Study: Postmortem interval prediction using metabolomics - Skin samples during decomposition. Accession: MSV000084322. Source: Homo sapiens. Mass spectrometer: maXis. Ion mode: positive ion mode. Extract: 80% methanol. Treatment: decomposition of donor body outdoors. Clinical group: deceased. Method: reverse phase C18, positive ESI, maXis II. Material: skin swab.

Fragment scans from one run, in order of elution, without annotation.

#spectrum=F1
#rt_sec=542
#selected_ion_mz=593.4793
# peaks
109.099:38
173.119:35
189.116:29
211.133:41
216.134:19
249.218:22
265.259:19
277.217:21
279.229:23
290.207:50
293.208:77
294.219:24
297.266:26
298.284:27
308.222:19
311.218:95
312.223:37
321.274:34
334.206:37
590.466:100
591.476:84
593.474:59
END

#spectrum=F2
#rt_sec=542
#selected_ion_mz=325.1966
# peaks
131.086:6
250.116:5
283.265:5
284.237:5
305.217:6
307.196:5
307.255:8
308.176:6
308.271:5
310.224:6
319.320:3
322.855:2
323.296:5
325.200:100
END

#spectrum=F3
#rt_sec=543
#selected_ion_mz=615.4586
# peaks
135.084:10
135.115:7
192.176:8
263.241:7
279.207:8
279.254:10
321.280:23
323.221:6
323.270:11
324.282:6
333.135:6
333.203:93
334.196:10
335.233:12
337.270:28
338.271:7
353.261:6
391.344:11
505.393:6
600.428:6
613.447:12
615.451:100
END

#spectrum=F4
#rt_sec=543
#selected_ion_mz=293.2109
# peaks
85.065:22
95.037:15
125.103:25
165.130:11
193.092:14
235.171:24
259.162:20
276.204:12
277.148:15
277.212:14
291.148:13
293.209:100
END

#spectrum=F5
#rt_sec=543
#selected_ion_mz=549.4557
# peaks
125.093:6
149.135:7
151.149:6
189.094:7
189.109:8
195.150:7
220.188:7
231.218:6
251.135:6
251.191:7
253.238:7
277.196:6
277.215:7
278.223:7
279.140:7
291.202:12
295.165:7
319.233:13
337.103:7
419.236:7
547.327:14
547.428:100
END

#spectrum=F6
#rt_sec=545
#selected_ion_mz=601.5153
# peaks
82.061:16
111.083:15
117.099:13
125.060:11
175.086:13
175.152:11
207.130:13
219.217:12
226.105:12
246.155:11
313.230:13
317.200:13
319.206:23
321.243:22
365.134:19
366.134:13
399.373:13
445.356:13
598.336:12
599.428:15
599.472:38
601.521:100
END

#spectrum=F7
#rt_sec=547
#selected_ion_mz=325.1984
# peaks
169.086:78
273.164:100
323.146:89
END

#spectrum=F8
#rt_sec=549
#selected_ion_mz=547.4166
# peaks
107.090:52
123.105:48
147.118:63
155.099:55
206.142:57
265.234:100
268.259:40
269.211:44
277.226:79
291.177:66
291.219:94
292.201:54
293.208:45
295.227:92
318.282:55
319.221:73
337.067:53
341.297:72
377.343:51
437.211:59
527.496:50
545.426:70
END

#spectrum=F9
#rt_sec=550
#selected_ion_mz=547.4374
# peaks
109.105:21
123.077:21
161.124:17
177.132:20
207.126:15
210.154:17
257.251:19
261.139:14
268.236:13
279.249:22
282.187:15
290.202:15
292.179:18
293.196:16
294.245:17
295.202:20
310.243:36
393.265:14
432.399:17
511.428:14
545.331:18
547.433:100
END

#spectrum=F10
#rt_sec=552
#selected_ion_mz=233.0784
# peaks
179.098:10
233.080:100
END

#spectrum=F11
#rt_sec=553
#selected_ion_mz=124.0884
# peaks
123.093:9
123.119:5
124.061:16
124.089:100
END

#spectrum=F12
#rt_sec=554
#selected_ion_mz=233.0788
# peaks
145.091:10
233.078:100
END

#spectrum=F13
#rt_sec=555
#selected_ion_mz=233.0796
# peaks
145.350:5
233.077:100
END

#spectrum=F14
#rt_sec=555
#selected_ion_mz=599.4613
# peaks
175.138:12
235.193:13
244.174:12
253.189:11
280.241:15
281.157:12
290.265:16
297.246:18
309.223:11
315.168:21
315.192:12
317.206:46
320.186:20
322.266:13
324.207:14
339.281:13
355.275:12
365.140:27
411.304:12
596.463:12
597.461:12
599.454:100
END

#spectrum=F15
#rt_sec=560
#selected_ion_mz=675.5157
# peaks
118.092:9
135.117:14
141.124:11
161.099:9
167.107:14
195.120:9
309.271:12
337.112:9
365.088:16
365.146:26
367.261:9
375.240:10
380.321:11
392.296:11
393.266:45
437.295:14
573.397:12
637.531:9
672.521:12
673.462:15
673.527:14
675.516:100
END

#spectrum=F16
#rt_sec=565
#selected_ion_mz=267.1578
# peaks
105.071:14
267.157:100
END

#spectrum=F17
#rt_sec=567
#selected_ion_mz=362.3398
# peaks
163.063:53
164.078:78
185.122:100
243.204:91
264.236:74
307.193:82
332.871:62
END

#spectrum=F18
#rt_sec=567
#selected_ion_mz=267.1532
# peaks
221.086:8
226.263:13
249.146:23
267.151:100
END

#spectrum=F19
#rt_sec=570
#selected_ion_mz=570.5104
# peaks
121.067:3
131.078:3
142.130:4
161.134:4
173.128:4
183.101:7
183.137:17
184.142:6
251.236:10
261.218:3
279.175:4
279.231:56
280.233:11
297.149:3
297.173:5
297.244:100
298.181:5
298.240:24
308.207:3
319.227:5
568.430:3
568.475:3
END

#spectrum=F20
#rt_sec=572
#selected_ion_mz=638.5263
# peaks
183.137:11
251.237:6
261.204:4
279.233:39
280.237:11
297.174:7
297.244:100
298.240:12
299.249:4
337.108:4
635.518:4
636.525:4
END

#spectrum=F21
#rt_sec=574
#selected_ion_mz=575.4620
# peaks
97.071:4
99.120:5
159.114:4
161.114:5
183.125:5
187.155:6
195.132:4
196.124:5
233.081:4
275.205:4
277.206:6
279.222:8
293.223:5
295.228:9
319.223:36
320.228:6
340.267:7
365.145:8
406.420:8
573.446:7
573.483:5
575.468:100
END

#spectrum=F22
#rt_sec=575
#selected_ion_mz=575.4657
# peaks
123.078:6
162.099:4
183.111:4
209.129:6
236.216:5
247.241:6
261.109:13
279.212:4
290.212:5
291.136:5
293.221:13
295.201:7
297.238:7
319.223:19
320.220:10
320.257:5
331.157:5
337.102:11
365.121:12
532.047:4
573.442:16
575.467:100
END

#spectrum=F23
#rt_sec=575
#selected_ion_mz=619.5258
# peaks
96.862:18
117.097:41
148.110:19
173.128:18
185.159:17
191.188:26
261.202:19
323.222:19
323.289:100
337.235:20
339.269:22
351.289:24
366.344:33
448.296:19
509.460:21
545.491:21
601.526:58
602.339:18
602.519:38
616.461:18
617.501:40
619.522:69
END

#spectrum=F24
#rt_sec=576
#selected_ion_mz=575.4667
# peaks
85.061:12
155.096:11
173.113:10
207.078:13
219.215:12
223.121:16
227.195:10
290.230:10
293.224:17
295.218:12
296.199:13
308.178:10
311.186:13
318.241:12
319.179:16
319.215:22
337.096:23
365.113:11
366.104:12
485.282:11
573.514:12
575.475:100
END

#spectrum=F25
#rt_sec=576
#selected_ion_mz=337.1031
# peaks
113.144:3
167.151:3
173.136:3
275.190:2
301.155:3
321.317:3
335.181:4
335.289:2
337.105:100
END

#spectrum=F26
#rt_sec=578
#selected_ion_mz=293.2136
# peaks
95.053:24
101.059:12
133.112:6
151.118:15
152.131:16
189.165:6
276.205:12
277.231:12
291.111:11
293.214:100
END

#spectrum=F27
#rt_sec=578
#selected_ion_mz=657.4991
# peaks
106.080:5
110.052:6
189.091:6
239.141:4
279.195:4
319.200:6
319.221:5
321.245:9
339.281:9
341.288:4
357.146:4
363.327:4
366.138:4
376.230:4
377.269:4
381.228:5
382.227:4
445.228:5
467.368:4
602.503:4
655.497:9
657.499:100
END

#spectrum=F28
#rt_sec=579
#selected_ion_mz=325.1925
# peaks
323.301:100
END

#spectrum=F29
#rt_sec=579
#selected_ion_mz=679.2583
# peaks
99.081:6
210.111:8
227.130:9
229.153:8
249.220:6
283.243:9
302.208:8
333.187:7
337.108:43
338.114:6
338.250:8
349.236:8
365.081:16
365.141:100
366.134:19
396.303:8
397.174:6
509.398:8
666.418:7
675.513:7
677.511:12
677.555:8
END

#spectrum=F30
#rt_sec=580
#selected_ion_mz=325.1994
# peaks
262.879:37
307.219:100
323.208:58
323.292:93
END
